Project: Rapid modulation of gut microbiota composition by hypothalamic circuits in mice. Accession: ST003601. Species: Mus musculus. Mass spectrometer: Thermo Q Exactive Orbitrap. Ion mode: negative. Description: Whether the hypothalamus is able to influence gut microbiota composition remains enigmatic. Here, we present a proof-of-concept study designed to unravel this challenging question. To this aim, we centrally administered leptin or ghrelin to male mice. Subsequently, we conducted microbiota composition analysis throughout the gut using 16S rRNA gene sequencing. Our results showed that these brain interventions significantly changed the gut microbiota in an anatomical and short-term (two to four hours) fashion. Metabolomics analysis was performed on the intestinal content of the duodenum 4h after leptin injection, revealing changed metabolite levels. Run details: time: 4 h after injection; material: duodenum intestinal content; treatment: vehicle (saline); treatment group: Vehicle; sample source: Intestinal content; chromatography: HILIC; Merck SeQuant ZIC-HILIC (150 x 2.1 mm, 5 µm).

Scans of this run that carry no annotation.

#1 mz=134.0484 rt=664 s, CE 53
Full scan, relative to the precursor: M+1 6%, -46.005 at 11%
- dominant (50-100%): 134.0487
- major (15-50%): 62.9306 / 91.9923 / 92.0269 / 107.0377

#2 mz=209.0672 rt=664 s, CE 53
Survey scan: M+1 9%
- dominant (50-100%): 79.9577 / 91.9928 / 124.0086 / 129.8433 / 131.9702 / 154.1926 / 179.8161
- major (15-50%): 60.0583 / 111.1040 / 154.9488

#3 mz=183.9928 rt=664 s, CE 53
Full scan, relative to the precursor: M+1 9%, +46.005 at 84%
- dominant (50-100%): 68.9958
- major (15-50%): 69.9994 / 78.9584 / 84.1189 / 91.9910 / 140.9751
- minor (4-15%): 58.0331

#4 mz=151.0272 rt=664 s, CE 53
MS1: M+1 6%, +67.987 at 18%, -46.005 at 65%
- dominant (50-100%): 91.9914 / 108.0217 / 151.0280
- major (15-50%): 82.0957 / 129.8581

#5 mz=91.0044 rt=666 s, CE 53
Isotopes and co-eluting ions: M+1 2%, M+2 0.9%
- dominant (50-100%): 53.7407 / 59.4313 / 59.5295 / 63.6672 / 65.3449

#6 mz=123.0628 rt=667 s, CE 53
- dominant (50-100%): 77.0288
- major (15-50%): 75.0131 / 123.0630

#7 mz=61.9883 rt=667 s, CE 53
- dominant (50-100%): 61.9883

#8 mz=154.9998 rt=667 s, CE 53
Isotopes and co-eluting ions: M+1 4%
- dominant (50-100%): 55.0188
- major (15-50%): 155.0001
- minor (4-15%): 61.3830 / 73.6251 / 74.1144 / 88.4109 / 98.8096 / 123.8212

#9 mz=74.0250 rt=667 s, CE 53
- dominant (50-100%): 74.0250

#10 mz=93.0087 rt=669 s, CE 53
- dominant (50-100%): 59.0797 / 66.8870 / 93.0104

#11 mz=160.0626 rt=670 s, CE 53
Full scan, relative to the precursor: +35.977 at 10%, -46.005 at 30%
- dominant (50-100%): 52.0500 / 67.1097

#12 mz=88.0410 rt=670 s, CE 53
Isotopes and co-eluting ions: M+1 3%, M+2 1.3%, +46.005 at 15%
- dominant (50-100%): 88.0411
- trace (0-4%): 65.4473 / 68.8790 / 72.0151 / 74.5183

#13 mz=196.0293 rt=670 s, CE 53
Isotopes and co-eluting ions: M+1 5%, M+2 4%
- dominant (50-100%): 79.9578
- major (15-50%): 80.9656 / 124.0088
- minor (4-15%): 91.9915 / 166.0195 / 196.0296

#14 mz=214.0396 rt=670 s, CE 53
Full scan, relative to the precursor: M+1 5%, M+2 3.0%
- dominant (50-100%): 74.0250 / 118.0526
- major (15-50%): 72.0095 / 88.0412

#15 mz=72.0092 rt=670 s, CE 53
- dominant (50-100%): 51.3760 / 52.9161 / 64.3502 / 65.3760

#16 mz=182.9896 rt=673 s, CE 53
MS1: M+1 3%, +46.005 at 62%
- dominant (50-100%): 68.9959
- major (15-50%): 112.9871

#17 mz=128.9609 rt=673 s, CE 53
- dominant (50-100%): 84.9440
- major (15-50%): 61.8451 / 75.9543 / 88.2747

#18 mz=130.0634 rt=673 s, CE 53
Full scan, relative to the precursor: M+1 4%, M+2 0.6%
- dominant (50-100%): 88.0411

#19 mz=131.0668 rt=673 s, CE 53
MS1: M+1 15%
- dominant (50-100%): 88.0412 / 89.0445
- minor (4-15%): 58.0691 / 62.0546 / 75.9288 / 88.9742 / 91.9908

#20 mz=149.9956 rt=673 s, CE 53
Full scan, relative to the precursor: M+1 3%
- dominant (50-100%): 64.1550 / 91.9922 / 95.6448 / 110.4670 / 135.9434

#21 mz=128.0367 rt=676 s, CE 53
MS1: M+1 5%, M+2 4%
- dominant (50-100%): 128.0368
- major (15-50%): 91.9912
- minor (4-15%): 61.0378 / 79.9016

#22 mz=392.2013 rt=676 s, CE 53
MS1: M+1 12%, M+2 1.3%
- dominant (50-100%): 88.0411
- minor (4-15%): 130.0636

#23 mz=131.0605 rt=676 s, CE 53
- dominant (50-100%): 88.0411 / 89.0444
- minor (4-15%): 91.9922

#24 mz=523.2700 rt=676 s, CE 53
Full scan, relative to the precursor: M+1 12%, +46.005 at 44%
- dominant (50-100%): 88.0411
- minor (4-15%): 130.0640
- trace (0-4%): 261.1323 / 329.0687

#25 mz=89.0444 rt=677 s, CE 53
- dominant (50-100%): 89.0443
- major (15-50%): 71.0139 / 87.0095

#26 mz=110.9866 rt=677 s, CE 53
- dominant (50-100%): 78.9595

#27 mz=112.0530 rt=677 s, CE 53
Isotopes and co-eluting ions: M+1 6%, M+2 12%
- dominant (50-100%): 112.0530
- major (15-50%): 97.0292
- minor (4-15%): 55.9404 / 60.9375 / 78.9593 / 96.8671 / 99.9599

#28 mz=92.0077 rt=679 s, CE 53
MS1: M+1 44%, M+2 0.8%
- dominant (50-100%): 58.0912 / 60.9781 / 70.4769 / 73.8123 / 84.7519

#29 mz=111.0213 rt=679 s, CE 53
- dominant (50-100%): 78.9594

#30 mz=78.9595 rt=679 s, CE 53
- dominant (50-100%): 78.9594
- trace (0-4%): 51.6223 / 61.9875 / 62.8497 / 67.4148
